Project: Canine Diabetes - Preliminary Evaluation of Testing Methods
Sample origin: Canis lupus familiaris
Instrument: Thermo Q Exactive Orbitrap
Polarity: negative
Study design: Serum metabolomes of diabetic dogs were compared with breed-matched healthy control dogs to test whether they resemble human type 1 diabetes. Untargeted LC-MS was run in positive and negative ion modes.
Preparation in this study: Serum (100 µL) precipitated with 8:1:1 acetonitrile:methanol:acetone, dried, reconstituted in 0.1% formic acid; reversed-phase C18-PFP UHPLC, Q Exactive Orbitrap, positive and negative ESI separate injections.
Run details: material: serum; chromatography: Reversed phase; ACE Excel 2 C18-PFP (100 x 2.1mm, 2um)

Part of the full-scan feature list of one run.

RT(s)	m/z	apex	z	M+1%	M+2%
454	175.9594	1.4e5	-	-	-
454	172.0404	8.9e4	-	-	-
454	247.9849	7.6e4	-	-	-
454	106.0409	2.9e5	1	7	-
454	169.0507	8.9e4	-	-	-
454	144.0455	3.8e5	-	-	-
455	170.8709	7.4e4	-	-	-
455	248.9602	1.2e5	-	-	-
455	357.0613	7.9e4	-	-	-
456	131.0714	5.5e5	1	8	-
456	295.0910	4.9e5	1	12	-
456	285.0619	1.5e5	-	-	-
456	187.0976	9.3e4	-	-	-
456	119.9470	7.5e4	-	-	-
456	188.0930	4.1e5	1	10	-
456	245.1028	3.9e5	1	9	-
456	220.9395	3.6e5	-	-	-
456	113.0355	2.3e5	-	-	-
456	251.0670	1.4e5	-	-	-
456	362.0915	1.1e5	-	-	-
456	110.0359	7.2e4	-	-	-
456	174.0559	6.0e5	-	-	-
456	246.9916	6.0e5	1	8	5
456	248.0961	5.2e5	-	-	-
456	170.0823	4.9e5	1	9	-
456	145.0507	2.5e5	-	-	-
456	263.1033	2.4e5	-	-	-
456	210.0770	1.4e5	-	-	-
456	183.1142	1.3e5	-	-	-
456	453.1759	1.2e5	-	-	-
456	290.0711	9.3e4	-	-	-
456	134.0361	8.7e4	-	-	-
456	74.0233	8.5e4	-	-	-
456	256.0286	8.1e4	-	-	-
456	210.9720	7.0e4	-	-	-
456	274.0889	6.0e5	1	20	-
456	175.0613	1.8e5	-	-	-
456	156.0665	1.7e5	-	-	-
456	431.1932	1.4e5	-	-	-
456	336.1194	1.3e5	-	-	-
456	311.0748	9.1e4	-	-	-
456	201.0771	9.0e4	-	-	-
456	186.0772	7.8e4	-	-	-
457	432.1731	6.1e5	1	38	8
457	259.1084	2.2e5	-	-	-
457	293.1142	1.9e5	1	18	-
457	240.0622	1.4e5	-	-	-
457	215.9977	9.1e4	-	-	-
457	445.1277	8.8e4	-	-	-
457	413.2097	7.4e4	1	31	-
457	494.1437	1.5e5	-	-	-
457	652.2287	1.1e5	1	39	-
457	148.0516	9.2e4	-	-	-
457	242.0781	8.4e4	-	-	-
457	116.0503	5.9e5	1	9	-
457	247.0395	2.2e5	-	-	-
457	665.1817	2.1e5	1	51	21
457	74.0239	1.5e5	-	-	-
457	252.1064	1.4e5	-	-	-
457	243.9910	1.4e5	-	-	-
457	217.0618	1.2e5	-	-	-
457	507.0973	1.2e5	-	-	-
457	118.0146	1.2e5	-	-	-
457	168.0669	9.0e4	-	-	-
457	121.0408	7.1e4	-	-	-
457	133.0143	5.5e5	-	-	-
457	241.0564	3.2e5	-	-	-
457	132.9951	2.8e5	-	-	-
457	251.0182	2.6e5	2	29	-
457	655.2256	2.5e5	1	36	7
457	201.0671	2.0e5	-	-	-
457	142.0662	1.3e5	-	-	-
457	159.0930	1.2e5	-	-	-
457	412.1984	1.2e5	-	-	-
457	717.1971	9.4e4	-	-	-
457	323.0417	8.4e4	-	-	-
457	163.0624	7.6e4	-	-	-
457	649.2092	4.7e5	1	39	11
457	152.0465	2.5e5	-	-	-
457	219.0779	2.3e5	1	23	-
457	301.0594	1.5e5	-	-	-
457	111.0199	1.3e5	-	-	-
457	82.9714	1.3e5	-	-	-
457	293.1512	1.2e5	-	-	-
457	247.0714	1.0e5	-	-	-
457	140.0466	1.0e5	-	-	-
457	164.0467	1.0e5	-	-	-
457	155.0462	1.0e5	-	-	-
457	161.0817	8.4e4	-	-	-
457	126.0309	7.2e4	-	-	-
458	279.0986	3.6e5	1	16	-
458	348.1302	1.6e5	1	13	-
458	875.2827	1.2e5	1	51	-
458	225.0632	1.2e5	-	-	-
458	118.9986	1.1e5	-	-	-
458	358.1874	8.3e4	-	-	-
458	215.0922	7.9e4	-	-	-
458	497.1414	3.8e5	1	31	6
458	180.9999	2.5e5	-	-	-
458	261.0871	1.4e5	-	-	-
458	188.9868	1.3e5	-	-	-
458	377.0302	9.1e4	-	-	-
458	94.9805	8.2e4	-	-	-
458	284.1249	4.0e5	-	-	-
458	187.0612	1.4e5	-	-	-
458	216.9814	1.2e5	-	-	-
458	231.0871	8.0e4	-	-	-
458	347.1102	7.6e4	-	-	-
458	175.0249	1.3e5	-	-	-
458	117.0193	1.0e5	-	-	-
458	259.1189	8.8e4	-	-	-
458	113.0243	8.5e4	-	-	-
459	209.0695	1.4e5	-	-	-
459	136.0403	1.3e5	-	-	-
459	210.0882	9.6e4	-	-	-
459	380.0594	9.1e4	-	-	-
459	99.0197	8.8e4	-	-	-
459	339.0572	3.3e5	1	15	-
459	323.0118	1.2e5	-	-	-
459	167.0349	8.0e4	-	-	-
459	238.0178	4.6e5	1	12	4
459	97.0040	1.6e5	-	-	-
459	349.0124	1.3e5	1	16	-
459	401.0275	1.1e5	-	-	-
459	119.9470	1.0e5	-	-	-
459	329.0287	8.3e4	-	-	-
459	258.0982	7.0e4	-	-	-
459	372.0933	1.2e5	-	-	-
460	202.0721	2.6e5	-	-	-
460	152.9785	2.1e5	-	-	-
460	269.0665	3.7e5	1	12	-
460	218.9457	1.5e5	-	-	-
460	178.9775	8.2e4	-	-	-
461	198.9362	9.4e4	-	-	-
461	144.0454	4.3e5	-	-	-
461	256.0225	2.4e5	1	17	-
461	172.0405	2.0e5	-	-	-
461	190.0509	1.4e5	-	-	-
461	245.9937	7.5e4	-	-	-
461	317.9928	7.5e4	-	-	-
462	223.1086	5.4e5	1	11	-
462	245.1028	8.0e4	-	-	-
462	262.1274	7.8e4	-	-	-
463	138.0560	5.2e5	1	7	-
463	184.0615	2.9e5	1	10	-
463	250.0332	1.1e5	1	10	-
463	228.0515	8.1e4	-	-	-
463	182.0459	3.4e5	-	-	-
463	123.0327	9.6e4	-	-	-
463	183.0544	7.3e4	-	-	-
464	249.0879	3.4e5	1	13	-
465	314.0680	9.6e4	-	-	-
465	293.1141	4.5e5	1	13	-
465	231.9920	1.4e5	1	9	-
466	294.1016	1.0e5	1	12	-
466	279.9895	9.4e4	1	13	-
466	164.9569	1.3e5	-	-	-
466	241.1193	9.6e4	-	-	-
467	127.0401	2.4e5	1	7	-
467	350.1276	9.3e4	1	18	-
468	318.0651	8.8e4	1	17	-
468	200.9862	4.5e5	1	8	5
468	146.9611	2.3e5	-	-	-
468	92.0250	1.5e5	-	-	-
468	199.0588	9.1e4	-	-	-
469	203.0019	6.0e5	1	8	4
469	141.0557	8.4e4	-	-	-
469	241.0806	9.9e4	-	-	-
469	235.0256	9.1e4	-	-	-
469	137.0243	7.9e4	-	-	-
469	345.0396	7.0e4	-	-	-
469	231.0331	1.5e5	1	12	-
470	211.0610	2.7e5	1	11	-
470	201.0768	8.1e4	-	-	-
471	241.1193	8.8e4	-	-	-
473	234.9738	2.6e5	1	11	10
473	226.0697	8.5e4	-	-	-
473	261.0072	8.2e4	-	-	-
473	248.0960	1.8e5	1	13	-
473	183.0661	1.6e5	-	-	-
474	113.0206	9.4e4	-	-	-
474	169.0507	6.9e4	-	-	-
475	190.0509	2.5e5	-	-	-
475	274.0332	7.6e4	-	-	-
475	167.0384	3.3e5	-	-	-
475	243.1712	2.5e5	1	14	-
476	178.0508	6.4e5	1	13	-
476	127.0765	8.3e4	-	-	-
476	171.0664	8.2e4	-	-	-
477	261.0073	1.9e5	1	13	-
477	263.1037	1.3e5	1	16	-
478	231.0331	1.6e5	1	9	-
478	245.0123	7.0e4	-	-	-
479	222.0262	2.8e5	1	7	8
479	164.8361	1.7e5	-	-	-
479	160.8421	6.0e5	1	3	92
479	329.0752	1.1e5	-	-	-
479	170.8709	9.3e4	-	-	-
479	230.9964	9.2e4	-	-	-
479	304.0858	7.5e4	-	-	-
479	261.0290	2.1e5	1	10	-
479	189.0299	2.0e5	1	8	30
479	153.0556	1.4e5	-	-	-
479	377.1462	1.3e5	1	19	-
479	421.1364	1.0e5	1	25	-
479	267.0459	8.8e4	-	-	-
479	376.1382	7.1e4	-	-	-
480	435.1405	2.5e5	1	22	-
480	210.0596	9.5e4	1	15	-
481	241.1081	1.0e5	-	-	-
481	303.0179	9.7e4	1	14	-
481	227.9971	7.6e4	-	-	-
481	260.1136	1.4e5	1	13	-
481	98.0244	1.2e5	-	-	-
481	218.9967	7.3e4	-	-	-
482	273.0913	1.4e5	1	18	-
482	93.0074	1.1e5	-	-	-
482	187.0070	9.1e4	1	11	-
482	275.0230	1.7e5	1	13	-
482	266.8966	2.0e5	1	7	102
482	96.9598	7.6e4	-	-	-
482	308.0764	7.6e4	1	12	-
483	240.0852	2.2e5	1	10	-
483	130.0873	9.7e4	-	-	-
484	241.1194	1.8e5	1	13	-
484	170.9443	9.1e4	-	-	-
484	326.0677	8.0e4	1	14	-
485	92.9276	7.8e4	-	-	-
486	203.0826	1.0e5	-	-	-
486	243.1711	9.8e4	1	17	-
486	226.0696	2.8e5	1	9	-
486	216.0407	9.8e4	-	-	-
486	164.1022	9.4e4	-	-	-
486	230.9966	8.5e4	-	-	-
486	167.0385	1.1e5	-	-	-
486	431.1721	4.7e5	1	25	5
486	251.0590	3.6e5	1	14	32
486	345.0402	3.2e5	1	17	-
486	306.1015	3.0e5	1	14	-
486	261.0878	2.6e5	1	17	-
486	351.0570	2.3e5	1	16	-
486	203.0925	1.3e5	1	8	-
486	273.0410	1.2e5	1	11	33
486	361.0127	1.1e5	1	18	-
486	286.0887	1.1e5	1	17	-
486	413.0276	9.5e4	1	18	-
486	515.1244	8.3e4	1	33	-
486	434.1909	7.5e4	1	34	-
487	171.0663	1.7e5	1	11	-
487	127.0765	1.3e5	-	-	-
487	180.0666	9.7e4	1	15	-
487	143.0713	9.0e4	-	-	-
488	129.9757	1.1e5	-	-	-
488	153.0193	7.8e4	-	-	-
488	102.9566	4.7e5	-	-	-
488	248.9602	1.4e5	-	-	-
488	440.2512	7.9e4	1	25	-
488	197.9631	7.7e4	-	-	-
488	104.9537	1.8e5	-	-	-
489	135.0450	1.2e5	-	-	-
489	242.9966	4.6e5	1	11	4
489	201.1131	1.8e5	1	9	-
490	306.1015	3.5e5	1	12	6
490	163.0437	1.4e5	-	-	-
491	745.8420	9.4e4	2	85	-
491	135.9710	9.6e4	-	-	-
492	232.9145	9.7e4	-	-	-
492	185.0276	5.9e5	1	9	5
492	310.9308	9.9e4	-	-	-
492	79.9564	9.0e4	-	-	-
493	260.0595	2.8e5	1	12	6
493	258.9917	1.1e5	-	-	-
494	302.0555	2.8e5	1	16	-
494	308.0724	1.1e5	-	-	-
494	316.0106	1.0e5	-	-	-
494	457.2078	7.1e4	-	-	-
494	130.0873	5.1e5	1	6	-
494	208.0748	1.8e5	-	-	-
494	230.0563	1.7e5	-	-	-
494	407.0886	1.0e5	-	-	-
494	426.1203	9.4e4	1	26	-
494	345.2027	8.6e4	-	-	-
494	297.9706	7.4e4	-	-	-
494	232.1165	2.2e5	1	17	-
494	133.9680	7.3e4	-	-	-
495	261.1243	1.9e5	1	19	-
495	145.0869	1.4e5	-	-	-
495	168.8360	1.2e5	-	-	-
495	360.9909	3.8e5	1	17	-
495	271.9572	1.2e5	-	-	-
495	150.0676	1.1e5	-	-	-
495	409.9474	1.1e5	-	-	-
495	376.9631	8.2e4	-	-	-
495	508.1311	5.2e5	1	25	15
495	341.9598	4.7e5	1	13	9
495	444.0428	3.8e5	1	23	11
495	489.1006	3.1e5	1	22	13
495	463.0738	2.7e5	1	26	8
495	425.0117	1.8e5	1	21	-
495	291.9587	1.5e5	-	-	-
495	310.9903	1.4e5	-	-	-
495	158.8467	4.4e5	-	-	-
495	288.9916	3.1e5	-	-	-
495	163.8394	1.5e5	-	-	-
495	132.0447	1.4e5	-	-	-
495	257.8193	1.1e5	-	-	-
495	80.9643	1.1e5	-	-	-
495	527.9950	8.3e4	-	-	-
496	446.9936	4.0e5	1	22	14
496	306.1011	3.7e5	1	14	-
496	197.8078	3.1e5	-	-	-
496	269.9607	3.1e5	1	12	-
496	195.8110	2.7e5	-	-	-
496	199.8053	1.4e5	-	-	-
496	79.9536	1.4e5	-	-	-
496	255.8215	1.2e5	-	-	-
496	480.0999	8.9e4	-	-	-
496	470.0694	7.9e4	-	-	-
496	230.0253	4.8e5	-	-	-
496	158.0823	2.8e5	-	-	-
496	151.0755	2.6e5	1	14	-
496	446.0886	1.3e5	-	-	-
496	290.9879	1.2e5	1	30	-
496	187.8606	1.1e5	-	-	-
496	74.0239	1.8e5	-	-	-
496	357.9325	8.4e4	-	-	-
496	210.9939	7.4e4	-	-	-
496	322.0244	2.3e5	1	13	-
496	228.0435	1.7e5	1	9	27
496	170.8334	1.5e5	-	-	-
496	250.0247	1.4e5	-	-	-
496	427.0577	1.4e5	1	12	-
496	172.8301	1.1e5	-	-	-
496	385.1403	9.2e4	-	-	-
496	428.9783	7.7e4	-	-	-
496	328.0406	8.0e4	-	-	-
497	367.0078	2.5e5	-	-	-
497	347.9768	1.7e5	-	-	-
498	316.0108	9.8e4	-	-	-
498	84.0086	9.4e4	-	-	-
498	230.1029	1.1e5	-	-	-
498	371.1347	8.6e4	1	25	-
498	154.9741	7.6e4	-	-	-
499	332.1250	9.0e4	1	18	-
499	171.0664	1.0e5	-	-	-
499	211.0248	9.2e4	-	-	-
499	164.9272	6.4e5	-	-	-
499	151.0400	2.2e5	-	-	-
499	185.0277	1.5e5	1	8	-
500	92.0250	1.5e5	-	-	-
500	288.0988	1.5e5	1	18	-
500	247.1185	1.5e5	1	16	-
500	202.1084	8.6e4	-	-	-
501	325.0895	7.0e4	1	14	-
501	245.0122	2.0e5	1	11	-
502	203.0018	7.7e4	-	-	-
502	213.9637	1.2e5	-	-	-
502	171.0663	1.1e5	1	9	-
502	129.9758	1.0e5	-	-	-
502	201.0879	7.9e4	-	-	-
502	304.9138	1.3e5	-	-	-
502	92.9276	7.6e4	-	-	-
503	308.1171	1.5e5	1	11	-
503	93.0074	1.0e5	-	-	-
503	159.0664	8.0e4	1	8	-
504	530.2789	7.7e4	1	34	-
504	119.9470	9.9e4	-	-	-
504	170.9443	8.7e4	-	-	-
504	197.9631	7.4e4	-	-	-
505	236.0927	7.9e4	1	11	-
505	203.0826	2.0e5	1	13	-
505	176.0716	1.1e5	1	13	-
506	207.0774	4.4e5	1	10	-
506	164.0717	2.7e5	1	9	-
506	202.1084	1.2e5	1	10	-
506	98.0244	9.2e4	-	-	-
506	302.1145	7.6e4	-	-	-
507	347.1347	7.0e4	1	20	-
507	243.9741	5.1e5	1	8	9
507	272.0573	1.8e5	1	10	-
508	279.0177	1.0e5	-	-	-
509	318.1014	7.2e4	1	19	-
509	314.8827	1.9e5	-	-	-
509	336.0521	9.3e4	1	16	-
509	186.1135	1.3e5	1	9	-
509	223.0142	1.7e5	-	-	-
509	295.0132	1.6e5	1	13	-
509	201.0229	8.5e4	-	-	-
509	301.0306	7.9e4	-	-	-
510	201.0881	1.8e5	-	-	-
510	172.0980	1.1e5	-	-	-
510	93.0074	1.2e5	-	-	-
510	170.8333	1.0e5	-	-	-
510	172.8304	8.3e4	-	-	-
510	158.8467	1.4e5	-	-	-
511	322.0516	4.1e5	1	11	-
511	71.0131	1.1e5	-	-	-
511	344.0593	7.5e4	-	-	-
511	316.0348	5.9e5	1	10	-
511	487.1545	5.7e5	1	19	6
